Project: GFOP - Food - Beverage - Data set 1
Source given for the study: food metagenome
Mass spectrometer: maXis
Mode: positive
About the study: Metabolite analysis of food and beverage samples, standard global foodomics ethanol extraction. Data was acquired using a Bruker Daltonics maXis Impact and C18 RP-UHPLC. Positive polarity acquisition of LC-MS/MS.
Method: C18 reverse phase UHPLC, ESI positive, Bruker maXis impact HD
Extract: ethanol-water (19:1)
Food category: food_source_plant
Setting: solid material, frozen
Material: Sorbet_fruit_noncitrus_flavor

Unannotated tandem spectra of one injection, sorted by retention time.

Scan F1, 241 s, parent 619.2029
- Main peaks (over 10%): 540.0060; 477.9916; 558.0150; 475.9958; 393.9713; 455.9872; 413.9757; 415.9727; 167.0701
- Other peaks (up to 10%): 351.9585; 331.9534; 541.0065; 457.9856; 289.9425; 329.9563; 341.1416; 353.9541; 291.9407; 411.9796; 269.9404; 290.9257; 559.0198; 395.9664; 478.9897; 333.9471

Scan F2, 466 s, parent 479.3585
- Main peaks (over 10%): 313.2739; 314.2786; 95.0884; 239.2375
- Other peaks (up to 10%): 149.0827; 303.1895; 240.2428; 131.0717; 123.1185

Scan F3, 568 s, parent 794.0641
- Main peaks (over 10%): 184.0733; 146.9828; 621.4868; 745.4810; 782.5702
- Other peaks (up to 10%): 185.0765; 783.5804; 622.4861; 746.4794; 599.5028

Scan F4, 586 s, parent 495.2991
- Main peaks (over 10%): 495.3000; 494.5660
- Other peaks (up to 10%): 495.5681

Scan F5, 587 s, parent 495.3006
- Main peaks (over 10%): 495.3000
- Other peaks (up to 10%): 363.1936

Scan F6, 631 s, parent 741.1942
- Main peaks (over 10%): 184.0740; 601.5195; 599.5043; 299.0611; 306.2783; 602.5177; 359.0311; 167.0568; 573.4905; 225.0427; 149.0439; 281.0481
- Other peaks (up to 10%): 415.0374; 263.2352; 574.4964; 221.0846; 239.0871; 600.4955; 341.0163; 355.0672; 120.9668; 300.0641; 597.4880; 301.0601; 360.0320; 164.0069; 313.2737

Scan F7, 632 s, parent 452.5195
- Main peaks (over 10%): 452.5203; 187.0361
- Other peaks (up to 10%): 228.2690

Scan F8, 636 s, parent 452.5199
- Main peaks (over 10%): 452.5199; 187.0376

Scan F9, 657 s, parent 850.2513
- Main peaks (over 10%): 355.0703; 356.0700; 299.0621; 371.1024; 359.0289; 357.0665; 223.0633; 429.0883; 285.0099; 360.0302; 372.1023; 281.0472
- Other peaks (up to 10%): 430.0876; 445.1191; 503.1158; 361.0261; 415.0367; 225.0441; 341.0171; 301.0600; 431.0829; 300.0631; 286.0144; 447.1161; 446.1238; 297.0817; 373.0915; 342.0245; 149.0487; 167.0531; 73.0486; 224.0656; 221.0813; 358.0549; 298.0848; 416.0415

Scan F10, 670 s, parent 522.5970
- Main peaks (over 10%): 522.5967
- Other peaks (up to 10%): 190.9023

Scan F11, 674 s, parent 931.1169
- Main peaks (over 10%): 931.1219
- Other peaks (up to 10%): 823.5362; 475.2858; 365.1090; 928.1332; 928.6531; 929.1404; 875.7140; 907.6123; 765.4656

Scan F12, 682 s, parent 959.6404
- Main peaks (over 10%): 959.6407
- Other peaks (up to 10%): 765.4993; 957.1672; 707.4475; 200.1207; 901.7313; 649.4147; 957.6793; 533.3250; 823.5450; 87.0465

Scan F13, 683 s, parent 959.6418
- Main peaks (over 10%): 959.6406
- Other peaks (up to 10%): 200.1196; 707.4600; 957.1694; 475.2937; 649.4082; 957.6708; 901.7317; 591.3734; 533.3224; 939.6295; 823.5450

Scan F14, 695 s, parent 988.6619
- Main peaks (over 10%): 988.6644
- Other peaks (up to 10%): 591.3730; 87.0443; 986.6856; 986.1901; 881.5789; 707.4672; 475.2911; 765.4927

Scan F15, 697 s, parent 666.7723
- Main peaks (over 10%): 666.7744
- Other peaks (up to 10%): 651.7661; 651.4340

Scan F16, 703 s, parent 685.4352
- Main peaks (over 10%): 685.4369

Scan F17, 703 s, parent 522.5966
- Main peaks (over 10%): 522.5980
- Other peaks (up to 10%): 381.3170

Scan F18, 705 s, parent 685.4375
- Main peaks (over 10%): 685.4365

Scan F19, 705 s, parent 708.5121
- Main peaks (over 10%): 663.4578; 551.3286; 607.3895; 495.2668; 664.4579; 608.3907; 552.3288; 496.2704; 609.4038; 665.4528; 553.3333
- Other peaks (up to 10%): 705.4726; 497.2755; 708.5094; 439.2060; 440.2064; 705.8018; 706.1322; 495.2012; 607.2968

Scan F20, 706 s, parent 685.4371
- Main peaks (over 10%): 685.4364

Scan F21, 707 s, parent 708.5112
- Main peaks (over 10%): 663.4562; 607.3915; 551.3273; 495.2690; 608.3960; 664.4606; 552.3308; 496.2728; 439.2084; 609.4067
- Other peaks (up to 10%): 665.4630; 705.4603; 708.5099; 686.4507; 553.3311; 663.3709; 686.1202; 686.7839; 705.7979; 706.4758

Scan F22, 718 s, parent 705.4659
- Main peaks (over 10%): 705.4669; 607.3868
- Other peaks (up to 10%): 417.2494; 703.4901; 690.7937; 551.3224; 439.2015; 691.1401; 703.2756

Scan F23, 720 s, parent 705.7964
- Main peaks (over 10%): 705.7975
- Other peaks (up to 10%): 607.3900; 423.2609; 591.3797; 452.2863; 641.5095; 649.4127

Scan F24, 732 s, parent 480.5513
- Main peaks (over 10%): 480.5515
- Other peaks (up to 10%): 237.1101

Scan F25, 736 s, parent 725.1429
- Main peaks (over 10%): 725.1488; 685.4395; 686.4418; 710.4753
- Other peaks (up to 10%): 510.3219; 452.2820; 709.8148; 423.2616; 481.8014; 475.2967; 710.1437; 625.5120

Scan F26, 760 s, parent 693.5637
- Main peaks (over 10%): 693.5671
- Other peaks (up to 10%): 691.4612

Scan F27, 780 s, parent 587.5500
- Main peaks (over 10%): 587.5490
